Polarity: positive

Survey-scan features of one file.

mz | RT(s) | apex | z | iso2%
186.983 | 815 | 3.0e1 | - | -
483.273 | 815 | 5.5e1 | - | -
291.608 | 815 | 1.6e1 | - | -
117.962 | 815 | 1.3e1 | - | -
337.274 | 816 | 4.1e1 | - | -
304.978 | 816 | 1.7e1 | - | -
639.122 | 816 | 1.6e1 | - | -
149.025 | 816 | 1.2e1 | - | -
128.953 | 816 | 1.1e1 | - | -
537.196 | 817 | 2.8e1 | - | -
271.096 | 817 | 2.3e1 | - | -
542.181 | 817 | 1.3e1 | - | -
540.193 | 817 | 3.2e1 | - | -
154.970 | 817 | 1.3e1 | - | -
302.981 | 818 | 4.8e1 | - | -
302.977 | 818 | 5.0e1 | - | -
541.186 | 818 | 4.1e1 | - | -
491.279 | 818 | 2.9e1 | - | -
178.991 | 818 | 1.2e1 | - | -
640.139 | 818 | 1.1e1 | - | -
223.991 | 819 | 2.0e1 | - | -
507.257 | 819 | 1.2e1 | - | -
448.258 | 820 | 2.5e1 | - | -
290.614 | 820 | 3.1e1 | - | -
100.012 | 820 | 1.7e1 | - | -
466.261 | 821 | 3.2e1 | - | -
313.264 | 821 | 1.7e1 | - | -
543.191 | 821 | 1.2e1 | - | -
270.097 | 821 | 3.8e1 | - | -
578.189 | 821 | 1.9e1 | - | -
137.970 | 821 | 1.2e1 | - | -
245.881 | 822 | 1.7e1 | - | -
182.964 | 823 | 2.8e1 | - | -
284.910 | 823 | 2.5e1 | - | -
101.507 | 824 | 1.2e1 | - | -
113.965 | 824 | 1.9e1 | - | -
537.196 | 825 | 1.6e1 | - | -
186.985 | 826 | 3.4e1 | - | -
101.073 | 826 | 1.4e1 | - | -
340.356 | 826 | 2.3e1 | 1 | -
165.989 | 826 | 1.9e1 | - | -
156.988 | 827 | 1.3e1 | - | -
286.908 | 828 | 1.3e1 | - | -
112.517 | 829 | 3.8e1 | - | -
145.956 | 829 | 2.3e1 | - | -
524.376 | 829 | 1.4e1 | - | -
243.884 | 830 | 3.8e1 | - | -
158.963 | 830 | 2.0e1 | - | -
156.993 | 831 | 1.7e1 | - | -
165.990 | 832 | 2.3e1 | - | -
137.965 | 832 | 1.5e1 | - | -
140.998 | 833 | 3.9e1 | - | -
101.509 | 833 | 1.3e1 | - | -
245.879 | 835 | 2.4e1 | - | -
337.282 | 836 | 1.1e1 | - | -
399.307 | 837 | 1.4e1 | - | -
145.959 | 838 | 2.6e1 | - | -
223.990 | 838 | 2.3e1 | - | -
256.929 | 838 | 1.2e1 | - | -
243.885 | 839 | 4.4e1 | - | -
101.069 | 839 | 1.5e1 | - | -
141.986 | 840 | 5.1e1 | - | -
110.019 | 841 | 2.0e1 | - | -
284.916 | 841 | 2.6e1 | - | -
117.959 | 842 | 1.4e1 | - | -
144.985 | 842 | 1.3e1 | - | -
156.996 | 842 | 1.3e1 | - | -
241.887 | 843 | 2.5e1 | - | -
245.883 | 844 | 3.6e1 | - | -
110.017 | 845 | 1.7e1 | - | -
101.509 | 845 | 1.1e1 | - | -
186.981 | 845 | 3.5e1 | - | -
575.424 | 845 | 1.5e1 | - | -
145.955 | 846 | 2.6e1 | - | -
101.010 | 846 | 1.5e1 | - | -
140.995 | 847 | 4.2e1 | - | -
165.989 | 847 | 2.2e1 | - | -
337.282 | 847 | 1.7e1 | - | -
256.915 | 847 | 1.5e1 | - | -
142.991 | 848 | 2.7e1 | - | -
284.914 | 848 | 2.7e1 | - | -
158.966 | 848 | 1.8e1 | - | -
531.389 | 848 | 1.2e1 | - | -
141.983 | 849 | 5.1e1 | - | -
243.885 | 849 | 5.3e1 | - | -
399.306 | 849 | 1.6e1 | - | -
144.986 | 849 | 1.2e1 | - | -
165.992 | 850 | 2.0e1 | - | -
113.965 | 850 | 1.6e1 | - | -
279.234 | 851 | 5.3e1 | - | -
182.963 | 851 | 3.2e1 | - | -
466.424 | 851 | 1.7e1 | - | -
355.283 | 851 | 1.6e1 | - | -
115.966 | 852 | 3.3e1 | - | -
138.976 | 852 | 1.2e1 | - | -
399.311 | 853 | 1.8e1 | - | -
531.393 | 853 | 1.2e1 | - | -
137.964 | 853 | 1.1e1 | - | -
568.576 | 853 | 1.2e1 | - | -
114.017 | 854 | 1.2e1 | - | -
101.010 | 855 | 1.1e1 | - | -
117.959 | 855 | 1.4e1 | - | -
245.881 | 856 | 2.9e1 | - | -
158.961 | 856 | 1.4e1 | - | -
606.610 | 856 | 1.3e1 | - | -
182.966 | 856 | 3.2e1 | - | -
142.993 | 856 | 2.1e1 | - | -
399.301 | 856 | 1.8e1 | - | -
156.990 | 856 | 1.4e1 | - | -
165.989 | 858 | 2.0e1 | - | -
113.965 | 858 | 1.4e1 | - | -
110.016 | 858 | 1.2e1 | - | -
352.320 | 858 | 1.1e1 | - | -
580.580 | 858 | 1.5e1 | - | -
117.961 | 858 | 1.5e1 | - | -
443.337 | 858 | 1.2e1 | - | -
125.973 | 858 | 1.2e1 | - | -
554.573 | 858 | 1.2e1 | - | -
100.012 | 859 | 2.6e1 | - | -
633.418 | 859 | 1.4e1 | - | -
149.026 | 859 | 1.3e1 | - | -
604.582 | 859 | 1.2e1 | - | -
284.914 | 860 | 2.4e1 | - | -
101.508 | 860 | 1.7e1 | - | -
291.889 | 860 | 1.2e1 | - | -
186.982 | 861 | 4.2e1 | - | -
487.368 | 861 | 1.5e1 | - | -
578.555 | 862 | 1.1e1 | - | -
144.982 | 862 | 1.8e1 | - | -
145.953 | 863 | 2.8e1 | - | -
256.920 | 863 | 1.2e1 | - | -
355.282 | 863 | 1.5e1 | - | -
156.994 | 863 | 1.2e1 | - | -
114.014 | 863 | 1.1e1 | - | -
580.586 | 864 | 1.3e1 | - | -
592.561 | 864 | 1.2e1 | - | -
256.913 | 865 | 1.3e1 | - | -
140.998 | 865 | 4.5e1 | - | -
182.970 | 865 | 3.0e1 | - | -
145.958 | 865 | 2.9e1 | - | -
142.992 | 866 | 2.4e1 | - | -
241.890 | 866 | 1.9e1 | - | -
165.991 | 867 | 2.2e1 | - | -
526.527 | 867 | 1.4e1 | - | -
399.306 | 868 | 2.3e1 | - | -
610.624 | 868 | 1.4e1 | - | -
101.073 | 868 | 2.1e1 | - | -
355.284 | 868 | 1.5e1 | - | -
101.505 | 869 | 1.4e1 | - | -
636.654 | 869 | 1.1e1 | - | -
448.259 | 870 | 2.7e1 | - | -
596.613 | 870 | 1.6e1 | - | -
482.475 | 870 | 1.3e1 | - | -
518.471 | 870 | 1.2e1 | - | -
140.994 | 871 | 4.2e1 | - | -
367.194 | 871 | 2.3e1 | - | -
594.612 | 871 | 1.2e1 | - | -
141.986 | 871 | 4.7e1 | - | -
576.545 | 871 | 1.2e1 | - | -
453.776 | 872 | 1.4e1 | - | -
141.983 | 872 | 4.6e1 | - | -
527.231 | 872 | 1.7e1 | - | -
560.519 | 872 | 1.4e1 | - | -
622.628 | 873 | 1.7e1 | - | -
144.986 | 873 | 1.6e1 | - | -
580.575 | 873 | 1.7e1 | - | -
620.620 | 873 | 1.4e1 | - | -
156.991 | 873 | 1.2e1 | - | -
467.259 | 874 | 1.6e1 | - | -
536.509 | 874 | 1.6e1 | - | -
520.500 | 874 | 1.4e1 | - | -
244.887 | 874 | 1.3e1 | - | -
501.346 | 874 | 1.3e1 | - | -
467.272 | 874 | 2.0e1 | - | -
594.591 | 874 | 1.9e1 | - | -
564.547 | 874 | 1.3e1 | - | -
507.260 | 874 | 1.3e1 | - | -
101.008 | 874 | 1.1e1 | - | -
566.566 | 875 | 2.0e1 | - | -
284.915 | 875 | 2.5e1 | - | -
117.961 | 875 | 1.6e1 | - | -
113.964 | 875 | 1.1e1 | - | -
290.611 | 876 | 2.7e1 | - | -
223.988 | 876 | 2.4e1 | - | -
449.250 | 877 | 2.3e1 | - | -
245.881 | 877 | 2.3e1 | - | -
466.437 | 877 | 1.9e1 | - | -
271.094 | 877 | 4.7e1 | - | -
542.184 | 877 | 2.0e1 | - | -
608.613 | 877 | 1.9e1 | - | -
641.110 | 877 | 1.9e1 | - | -
639.128 | 878 | 2.6e1 | - | -
537.189 | 878 | 2.0e1 | - | -
548.523 | 878 | 1.3e1 | - | -
494.472 | 878 | 2.0e1 | - | -
987.519 | 878 | 1.9e1 | - | -
538.534 | 878 | 1.9e1 | - | -
576.537 | 878 | 1.8e1 | - | -
616.574 | 878 | 1.5e1 | - | -
271.097 | 879 | 3.8e1 | - | -
453.785 | 879 | 1.5e1 | - | -
110.021 | 879 | 1.2e1 | - | -
223.992 | 879 | 2.1e1 | - | -
552.548 | 879 | 1.8e1 | - | -
641.123 | 879 | 1.5e1 | - | -
618.604 | 880 | 1.6e1 | - | -
540.542 | 880 | 1.5e1 | - | -
186.982 | 880 | 3.9e1 | - | -
496.475 | 880 | 1.4e1 | - | -
313.903 | 880 | 1.1e1 | - | -
540.192 | 881 | 4.3e1 | - | -
433.233 | 881 | 1.6e1 | - | -
520.488 | 881 | 1.8e1 | - | -
536.510 | 881 | 1.6e1 | - | -
492.455 | 881 | 1.3e1 | - | -
536.186 | 882 | 1.5e1 | - | -
302.975 | 883 | 1.8e1 | - | -
634.612 | 883 | 1.2e1 | - | -
621.608 | 883 | 1.2e1 | - | -
616.579 | 883 | 1.2e1 | - | -
504.452 | 883 | 1.2e1 | - | -
562.532 | 883 | 2.4e1 | - | -
100.012 | 883 | 2.1e1 | - | -
511.220 | 883 | 1.2e1 | - | -
182.963 | 884 | 2.7e1 | - | -
685.120 | 884 | 1.9e1 | - | -
578.565 | 884 | 1.8e1 | - | -
566.562 | 884 | 2.0e1 | - | -
580.572 | 884 | 1.9e1 | - | -
482.470 | 884 | 1.6e1 | - | -
142.995 | 885 | 2.3e1 | - | -
608.604 | 885 | 2.0e1 | - | -
413.282 | 885 | 1.9e1 | - | -
618.579 | 885 | 1.6e1 | - | -
568.581 | 885 | 1.3e1 | - | -
138.974 | 885 | 1.1e1 | - | -
245.883 | 886 | 3.4e1 | - | -
527.235 | 886 | 2.7e1 | - | -
538.537 | 886 | 2.2e1 | - | -
560.523 | 886 | 1.6e1 | - | -
564.553 | 886 | 1.6e1 | - | -
520.472 | 886 | 1.5e1 | - | -
687.119 | 886 | 1.4e1 | - | -
610.609 | 886 | 1.5e1 | - | -
158.968 | 886 | 1.4e1 | - | -
616.563 | 887 | 1.1e1 | - | -
467.273 | 887 | 2.5e1 | - | -
510.504 | 887 | 1.8e1 | - | -
636.642 | 887 | 1.6e1 | - | -
528.243 | 887 | 1.1e1 | - | -
101.008 | 888 | 1.1e1 | - | -
182.967 | 888 | 3.3e1 | - | -
540.197 | 888 | 3.0e1 | - | -
634.630 | 888 | 2.2e1 | - | -
534.498 | 888 | 1.9e1 | - | -
518.472 | 888 | 1.7e1 | - | -
433.235 | 888 | 1.6e1 | - | -
524.514 | 889 | 2.0e1 | - | -
550.518 | 889 | 1.7e1 | - | -
965.538 | 889 | 1.3e1 | - | -
619.594 | 889 | 1.2e1 | - | -
369.270 | 889 | 1.2e1 | - | -
522.495 | 889 | 1.9e1 | - | -
537.189 | 889 | 1.6e1 | - | -
485.297 | 889 | 1.2e1 | - | -
607.593 | 890 | 1.6e1 | - | -
588.544 | 890 | 1.4e1 | - | -
596.614 | 890 | 1.4e1 | - | -
113.968 | 890 | 1.4e1 | - | -
117.963 | 890 | 1.4e1 | - | -
641.113 | 890 | 1.7e1 | - | -
662.654 | 890 | 1.3e1 | - | -
546.507 | 891 | 2.2e1 | - | -
496.496 | 891 | 2.0e1 | - | -
521.483 | 891 | 1.3e1 | - | -
652.673 | 891 | 1.1e1 | - | -
186.981 | 892 | 4.4e1 | - | -
526.540 | 892 | 1.6e1 | - | -
508.272 | 892 | 1.5e1 | - | -
506.469 | 892 | 1.4e1 | - | -
270.602 | 892 | 1.2e1 | - | -
578.190 | 892 | 1.2e1 | - | -
508.483 | 892 | 2.6e1 | - | -
302.982 | 892 | 2.5e1 | - | -
449.260 | 892 | 2.0e1 | - | -
644.618 | 892 | 1.6e1 | - | -
540.553 | 892 | 1.6e1 | - | -
674.648 | 892 | 1.3e1 | - | -
112.517 | 893 | 5.5e1 | - | -
582.592 | 893 | 2.1e1 | - | -
286.905 | 893 | 2.0e1 | - | -
564.542 | 893 | 1.9e1 | - | -
568.579 | 893 | 1.8e1 | - | -
636.655 | 893 | 1.6e1 | - | -
290.609 | 893 | 1.4e1 | - | -
448.257 | 893 | 4.0e1 | - | -
606.602 | 893 | 2.9e1 | - | -
482.472 | 893 | 2.4e1 | - | -
542.190 | 893 | 2.2e1 | - | -
304.981 | 893 | 1.4e1 | - | -
631.601 | 893 | 1.2e1 | - | -
575.544 | 893 | 1.2e1 | - | -
282.280 | 894 | 4.1e1 | - | -
594.593 | 894 | 3.0e1 | - | -
632.616 | 894 | 2.7e1 | - | -
592.581 | 894 | 2.0e1 | - | -
167.991 | 894 | 1.3e1 | - | -
282.912 | 894 | 1.2e1 | - | -
536.515 | 895 | 2.8e1 | - | -
560.512 | 895 | 1.8e1 | - | -
537.200 | 895 | 1.8e1 | - | -
182.191 | 895 | 1.1e1 | - | -
223.989 | 895 | 2.9e1 | - | -
548.514 | 895 | 2.4e1 | - | -
566.565 | 895 | 2.3e1 | - | -
593.581 | 895 | 1.5e1 | - | -
605.582 | 895 | 1.4e1 | - | -
113.963 | 895 | 1.3e1 | - | -
113.516 | 895 | 1.1e1 | - | -
256.917 | 896 | 1.8e1 | - | -
690.704 | 896 | 1.3e1 | - | -
186.978 | 896 | 4.4e1 | - | -
662.643 | 896 | 2.3e1 | - | -
608.599 | 896 | 2.2e1 | - | -
691.457 | 896 | 1.9e1 | - | -
494.804 | 896 | 1.5e1 | - | -
142.990 | 897 | 3.3e1 | - | -
620.615 | 897 | 2.4e1 | - | -
510.512 | 897 | 2.3e1 | - | -
518.472 | 897 | 1.6e1 | - | -
117.962 | 897 | 1.8e1 | - | -
512.511 | 897 | 1.6e1 | - | -
588.555 | 897 | 1.6e1 | - | -
538.522 | 898 | 2.2e1 | - | -
568.582 | 898 | 2.0e1 | - | -
634.628 | 898 | 1.8e1 | - | -
700.669 | 898 | 1.2e1 | - | -
284.915 | 898 | 4.3e1 | - | -
636.641 | 898 | 3.2e1 | 1 | -
603.412 | 898 | 2.1e1 | - | -
185.987 | 898 | 1.4e1 | - | -
304.977 | 898 | 1.3e1 | - | -
597.631 | 898 | 1.1e1 | - | -
142.995 | 899 | 3.7e1 | - | -
602.564 | 899 | 2.1e1 | - | -
492.453 | 899 | 1.8e1 | - | -
480.459 | 899 | 1.8e1 | - | -
672.643 | 899 | 1.3e1 | - | -
715.203 | 899 | 1.3e1 | - | -
562.529 | 899 | 3.0e1 | 1 | -
550.533 | 899 | 2.8e1 | - | -
448.254 | 899 | 2.4e1 | - | -
523.505 | 899 | 1.4e1 | - | -
100.959 | 900 | 2.4e1 | - | -
156.989 | 900 | 1.9e1 | - | -
111.980 | 900 | 1.2e1 | - | -
578.558 | 900 | 3.6e1 | - | -
543.199 | 900 | 3.1e1 | - | -
506.473 | 900 | 2.2e1 | - | -
496.486 | 900 | 2.2e1 | - | -
610.623 | 900 | 2.1e1 | - | -
124.967 | 900 | 1.3e1 | - | -
575.527 | 900 | 1.2e1 | - | -
508.281 | 901 | 3.8e1 | - | -
582.602 | 901 | 2.5e1 | - | -
622.623 | 901 | 2.2e1 | - | -
660.636 | 901 | 2.0e1 | - | -
125.972 | 901 | 1.6e1 | - | -
182.188 | 901 | 1.1e1 | - | -
284.912 | 901 | 4.2e1 | - | -
245.881 | 901 | 4.0e1 | - | -
241.887 | 901 | 2.5e1 | - | -
647.434 | 901 | 2.2e1 | - | -
256.915 | 901 | 1.9e1 | - | -
270.092 | 901 | 1.9e1 | - | -
591.571 | 901 | 1.7e1 | - | -
542.555 | 901 | 1.7e1 | - | -
582.225 | 901 | 1.1e1 | - | -
178.990 | 901 | 1.1e1 | - | -
508.491 | 902 | 3.0e1 | - | -
642.486 | 902 | 2.5e1 | - | -
526.531 | 902 | 2.1e1 | - | -
646.624 | 902 | 2.1e1 | - | -
470.468 | 902 | 1.5e1 | - | -
101.963 | 902 | 1.2e1 | - | -
618.594 | 902 | 2.6e1 | - | -
138.981 | 902 | 2.5e1 | - | -
558.499 | 902 | 1.8e1 | - | -
158.966 | 902 | 1.6e1 | - | -
554.433 | 903 | 3.1e1 | - | -
648.644 | 903 | 2.1e1 | - | -
482.474 | 903 | 1.8e1 | - | -
111.917 | 903 | 1.2e1 | - | -
606.589 | 903 | 3.2e1 | - | -
314.278 | 903 | 2.9e1 | - | -
543.207 | 903 | 2.2e1 | - | -
509.478 | 903 | 1.7e1 | - | -
597.634 | 903 | 1.5e1 | - | -
661.646 | 903 | 1.5e1 | - | -
223.989 | 904 | 3.8e1 | - | -
